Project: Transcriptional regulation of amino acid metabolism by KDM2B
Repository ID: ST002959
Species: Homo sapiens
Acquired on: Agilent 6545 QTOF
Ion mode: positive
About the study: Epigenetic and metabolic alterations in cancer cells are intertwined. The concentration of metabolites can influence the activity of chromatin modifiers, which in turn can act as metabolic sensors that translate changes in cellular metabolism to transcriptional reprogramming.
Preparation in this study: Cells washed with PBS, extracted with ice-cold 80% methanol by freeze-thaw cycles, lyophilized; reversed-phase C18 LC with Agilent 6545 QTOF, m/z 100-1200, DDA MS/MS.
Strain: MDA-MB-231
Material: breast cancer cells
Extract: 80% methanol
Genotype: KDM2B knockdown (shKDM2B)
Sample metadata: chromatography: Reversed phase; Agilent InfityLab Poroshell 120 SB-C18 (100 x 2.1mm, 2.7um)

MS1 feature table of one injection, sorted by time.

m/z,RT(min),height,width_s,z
514.3927,16.03,2.0e5,4,1
334.2208,16.03,1.7e5,3,-
439.1527,16.03,1.6e5,4,1
181.0376,16.04,5.9e5,92,-
302.2316,16.04,5.7e5,5,-
304.2474,16.04,5.6e5,5,1
389.1109,16.04,5.2e5,16,1
315.2519,16.04,5.1e5,6,-
339.2624,16.04,3.8e5,3,1
301.2361,16.04,2.0e5,6,-
269.2100,16.05,2.3e5,35,-
299.3046,16.06,1.2e6,3,1
241.2156,16.06,3.4e5,8,-
313.2729,16.08,4.1e5,6,-
344.3147,16.08,2.7e5,11,1
380.2899,16.08,2.1e5,4,-
335.2315,16.09,7.0e5,4,-
303.2058,16.09,3.5e5,4,-
253.2262,16.10,1.0e6,8,1
330.2622,16.11,2.7e5,13,-
441.1320,16.12,1.5e6,4,1
295.2253,16.12,4.3e5,10,-
362.2893,16.13,3.2e5,10,-
385.1327,16.13,2.3e5,6,-
284.1882,16.13,1.9e5,5,-
394.1336,16.13,1.6e5,6,-
318.2991,16.15,3.3e5,32,-
107.0492,16.16,1.3e6,4,-
275.2210,16.16,2.0e5,4,-
290.2677,16.17,9.7e5,10,-
127.9791,16.17,7.2e5,501,-
237.2205,16.17,4.4e5,8,1
312.3247,16.18,1.3e6,23,1
336.2272,16.18,1.2e6,4,1
252.1947,16.18,9.5e5,4,-
364.2578,16.18,6.7e5,4,1
341.1822,16.18,4.2e5,4,1
273.2418,16.18,3.5e5,6,-
383.1263,16.18,2.9e5,3,-
300.2887,16.18,2.5e5,22,-
402.3568,16.18,2.4e5,3,-
373.2568,16.18,2.1e5,4,-
253.2156,16.19,8.6e5,3,1
257.2102,16.19,4.5e5,5,-
390.2844,16.19,2.4e5,5,-
278.1742,16.20,8.2e5,4,-
326.3243,16.20,2.7e5,11,-
327.2517,16.20,2.5e5,19,-
372.3457,16.20,2.3e5,3,-
411.1221,16.22,3.4e5,4,1
298.2730,16.23,8.0e5,4,-
306.2631,16.23,5.1e5,6,-
429.1116,16.24,6.3e5,5,1
241.2264,16.24,3.8e5,6,-
339.3354,16.25,4.5e5,14,-
348.2520,16.25,4.1e5,4,1
268.2625,16.26,2.3e5,4,-
236.0733,16.27,5.4e5,205,-
267.2422,16.27,4.5e5,26,-
257.2463,16.27,3.5e5,4,-
273.2053,16.29,2.1e5,6,-
325.3202,16.30,1.3e6,11,-
519.1421,16.31,3.1e5,7,1
303.2299,16.31,1.6e5,4,-
253.2154,16.32,1.3e6,4,1
353.3511,16.32,4.2e5,19,1
235.2045,16.32,4.1e5,3,1
369.1245,16.32,3.7e5,4,1
247.2257,16.32,2.1e5,3,-
199.1689,16.33,1.5e6,4,-
287.2206,16.33,1.1e6,4,-
332.2779,16.33,7.1e5,3,-
111.1168,16.33,6.8e5,5,-
468.3070,16.33,4.2e5,5,1
356.3145,16.33,1.8e5,6,-
459.3936,16.33,1.7e5,4,-
598.4506,16.37,5.0e5,7,1
307.1892,16.37,3.3e5,15,-
362.2893,16.37,2.1e5,8,-
313.1426,16.38,4.0e5,114,1
498.3990,16.38,3.6e5,6,1
214.2158,16.39,8.9e5,4,-
308.2787,16.39,2.5e5,4,-
141.9582,16.40,1.1e6,272,-
235.1686,16.40,2.7e5,6,-
302.2315,16.40,2.1e5,3,-
276.2164,16.41,2.8e5,5,-
356.2777,16.41,1.7e5,5,-
317.2101,16.43,1.7e5,3,-
290.2677,16.45,6.2e5,5,-
352.3043,16.45,3.8e5,5,-
258.2422,16.46,6.5e5,6,1
403.2308,16.46,4.8e5,4,-
297.2411,16.47,8.4e5,11,-
314.2681,16.47,5.2e5,5,-
311.2569,16.47,3.9e5,5,-
309.3258,16.47,2.8e5,4,-
342.2994,16.47,1.7e5,6,-
282.2783,16.47,1.6e5,4,-
396.3302,16.48,7.3e5,5,1
330.2629,16.48,4.2e5,3,-
298.2730,16.48,2.2e5,4,-
358.2936,16.48,1.8e5,7,-
131.9610,16.48,1.7e5,89,-
253.2155,16.50,1.4e6,5,1
235.2045,16.50,8.0e5,4,1
160.0050,16.50,7.8e5,403,-
293.2080,16.50,4.3e5,4,-
440.4080,16.51,8.2e5,2,-
384.3454,16.51,5.2e5,16,-
257.2101,16.51,5.0e5,5,-
95.0857,16.51,3.6e5,219,-
239.1995,16.51,3.2e5,17,1
334.3092,16.51,2.1e5,13,-
485.1230,16.51,2.1e5,5,1
390.3209,16.51,1.8e5,4,-
299.2574,16.52,1.4e6,6,1
302.2677,16.52,7.0e5,7,1
359.3140,16.52,2.6e5,12,-
263.2362,16.53,5.6e5,5,1
171.9890,16.53,3.0e5,146,-
344.3146,16.53,2.6e5,6,-
329.2681,16.53,2.1e5,4,-
321.2388,16.53,2.0e5,4,-
301.2151,16.53,1.9e5,4,-
332.3296,16.54,5.3e5,92,-
372.3460,16.54,3.8e5,4,-
256.2261,16.54,2.4e5,6,-
320.2424,16.54,1.8e5,4,-
385.3496,16.54,1.8e5,21,-
484.3839,16.55,5.0e5,5,1
186.9811,16.55,2.8e5,212,-
127.0724,16.55,2.1e5,118,-
162.9887,16.58,1.0e6,136,-
300.2887,16.58,2.0e5,20,-
290.2676,16.59,5.1e5,4,-
528.4103,16.59,4.3e5,4,1
269.2465,16.59,3.9e5,25,1
468.3070,16.59,3.5e5,4,1
237.2205,16.59,2.5e5,5,-
273.2418,16.59,1.7e5,3,-
368.3873,16.59,1.6e5,32,-
358.3663,16.60,4.6e5,4,-
505.1443,16.60,4.5e5,6,1
386.3253,16.60,2.9e5,14,-
339.2059,16.60,2.6e5,4,-
181.1582,16.60,1.6e5,13,-
572.4348,16.61,2.9e5,6,1
193.1581,16.61,1.9e5,15,-
226.1794,16.64,9.7e5,11,-
242.2108,16.65,9.4e5,15,-
192.9788,16.65,5.5e5,193,-
209.1532,16.65,5.1e5,11,1
325.3201,16.65,4.4e5,4,-
531.4069,16.65,4.4e5,38,-
198.1848,16.65,3.6e5,11,-
259.1896,16.65,3.1e5,8,-
616.4626,16.65,2.4e5,4,1
191.1419,16.65,2.2e5,11,-
163.1479,16.65,2.1e5,4,-
315.1733,16.65,2.0e5,4,-
408.3075,16.65,1.8e5,10,-
278.8874,16.65,1.6e5,106,-
390.2842,16.66,1.2e6,4,-
243.1944,16.66,5.9e5,11,-
459.4146,16.66,3.1e5,10,1
173.1318,16.66,2.8e5,12,-
494.3221,16.66,2.3e5,9,1
211.1687,16.66,2.3e5,20,-
221.1891,16.67,2.5e5,21,-
235.1685,16.67,2.5e5,25,-
329.2099,16.67,2.3e5,5,-
374.3620,16.69,2.1e5,4,-
362.2894,16.69,1.7e5,8,-
565.4321,16.71,1.7e5,28,-
319.1555,16.72,1.6e5,4,-
327.3357,16.73,4.4e5,4,-
656.4925,16.73,4.2e5,6,1
328.2139,16.73,2.6e5,6,-
172.9874,16.73,1.7e5,17,-
227.1995,16.73,1.6e5,6,-
288.2527,16.74,1.2e6,4,1
253.2155,16.74,9.8e5,4,1
225.2206,16.74,5.1e5,4,-
293.2079,16.74,3.5e5,3,-
310.9134,16.74,2.2e5,115,-
371.0999,16.74,2.0e5,56,-
396.2403,16.75,1.4e6,4,1
316.2832,16.75,1.2e6,5,-
314.2680,16.75,7.3e5,5,-
564.4290,16.75,4.3e5,30,-
547.3983,16.75,2.5e5,28,-
185.1643,16.75,2.3e5,228,-
114.0912,16.75,2.1e5,14,-
379.2137,16.75,2.1e5,4,-
430.4064,16.75,1.7e5,21,-
255.2311,16.77,1.3e6,5,1
370.3299,16.77,2.3e5,8,-
399.3463,16.77,1.8e5,20,-
556.4405,16.78,6.7e5,6,1
